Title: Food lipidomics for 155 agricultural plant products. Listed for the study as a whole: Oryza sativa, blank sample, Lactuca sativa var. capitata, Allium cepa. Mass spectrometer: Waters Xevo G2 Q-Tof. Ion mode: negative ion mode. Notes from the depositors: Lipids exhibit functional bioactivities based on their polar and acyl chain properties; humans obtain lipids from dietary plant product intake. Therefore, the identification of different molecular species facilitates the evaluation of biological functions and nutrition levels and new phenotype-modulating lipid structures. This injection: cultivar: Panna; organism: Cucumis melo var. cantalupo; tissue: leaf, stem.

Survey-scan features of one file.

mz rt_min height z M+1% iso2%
142.8836 1.71 2.3e2 - - -
671.4533 1.72 1.9e2 - - -
669.4430 1.72 4.0e2 - - -
106.0406 1.72 2.4e2 - - -
324.7126 1.72 2.1e2 - - -
130.0404 1.72 2.0e2 - - -
210.9553 1.72 2.1e2 - - -
666.0538 1.73 4.0e2 - - -
771.1848 1.73 3.1e2 - - -
144.8822 1.73 2.1e2 - - -
255.8220 1.74 5.5e2 - - -
669.4580 1.74 5.3e2 - - -
771.1728 1.74 4.1e2 - - -
263.8887 1.74 2.4e2 - - -
695.4639 1.74 2.9e2 - - -
303.9391 1.75 2.6e2 - - -
162.8434 1.75 2.4e2 - - -
477.2865 1.76 2.0e2 - - -
180.8385 1.76 6.4e2 - - -
320.7164 1.77 3.6e2 - - -
121.0385 1.77 2.8e2 - - -
737.4196 1.77 2.3e2 - - -
167.8781 1.78 2.2e2 - - -
771.1675 1.78 5.0e2 - - -
180.8422 1.78 6.6e2 - - -
297.8683 1.79 3.4e2 - - -
340.2040 1.79 5.0e2 - - -
671.4651 1.79 3.8e2 - - -
142.8804 1.79 2.4e2 - - -
867.5102 1.79 2.4e2 - - -
341.1936 1.79 2.3e2 - - -
837.5013 1.80 4.3e2 - - -
263.8949 1.80 2.9e2 - - -
223.8384 1.81 3.7e2 - - -
134.0340 1.81 2.0e2 - - -
137.0122 1.81 3.6e2 - - -
322.7166 1.81 3.6e2 - - -
837.4828 1.81 3.2e2 - - -
695.4646 1.81 2.4e2 - - -
263.8876 1.81 2.1e2 - - -
160.8466 1.82 3.9e2 - - -
144.9217 1.82 2.4e2 - - -
129.0210 1.83 3.3e2 - - -
875.4894 1.83 2.0e2 - - -
837.5077 1.84 4.4e2 - - -
691.4413 1.85 2.2e2 - - -
787.4271 1.86 5.0e2 - - -
760.4174 1.86 4.1e2 - - -
221.8461 1.88 6.5e2 - - -
761.4089 1.88 4.4e2 - - -
787.4446 1.88 4.0e2 - - -
883.4098 1.88 3.3e2 - - -
144.9305 1.88 2.3e2 - - -
109.0408 1.89 5.8e2 - - -
669.4472 1.89 5.4e2 - - -
180.8398 1.89 6.0e2 - - -
722.4032 1.89 5.9e2 - - -
724.4243 1.89 2.2e2 - - -
853.4862 1.89 2.0e2 - - -
134.8942 1.89 1.9e2 - - -
225.8022 1.89 4.2e2 - - -
691.4306 1.89 3.8e2 - - -
320.7205 1.89 3.0e2 - - -
263.8858 1.89 1.9e2 - - -
261.8932 1.90 3.5e2 - - -
299.2023 1.90 3.1e2 - - -
757.3920 1.90 6.0e2 - - -
759.3899 1.90 4.6e2 - - -
144.9250 1.90 3.3e2 - - -
900.4069 1.90 2.8e2 - - -
672.4696 1.90 2.5e2 - - -
722.4535 1.90 1.9e2 - - -
257.8206 1.91 5.9e2 - - -
160.8432 1.91 2.8e2 - - -
101.9350 1.91 2.7e2 - - -
136.0558 1.91 1.9e2 - - -
722.4222 1.91 6.6e2 - - -
259.8187 1.91 2.7e2 - - -
106.0365 1.91 1.9e2 - - -
540.3355 1.91 4.6e2 - - -
137.0122 1.91 3.9e2 - - -
669.4549 1.91 2.9e2 - - -
784.4090 1.92 7.3e2 - - -
899.4022 1.92 5.3e2 - - -
540.3258 1.93 7.5e2 - - -
199.8068 1.93 6.9e2 - - -
786.4223 1.93 3.3e2 - - -
691.4459 1.94 3.4e2 - - -
694.4548 1.94 3.4e2 - - -
776.3981 1.94 2.8e2 - - -
999.5599 1.94 7.1e2 - - -
144.8823 1.94 4.7e2 - - -
148.0512 1.94 2.3e2 - - -
541.3364 1.95 3.5e2 - - -
672.4636 1.95 3.1e2 - - -
983.5538 1.95 5.4e2 - - -
999.5482 1.95 4.6e2 - - -
263.8888 1.95 3.2e2 - - -
255.8238 1.96 5.6e2 - - -
768.4330 1.96 4.4e2 - - -
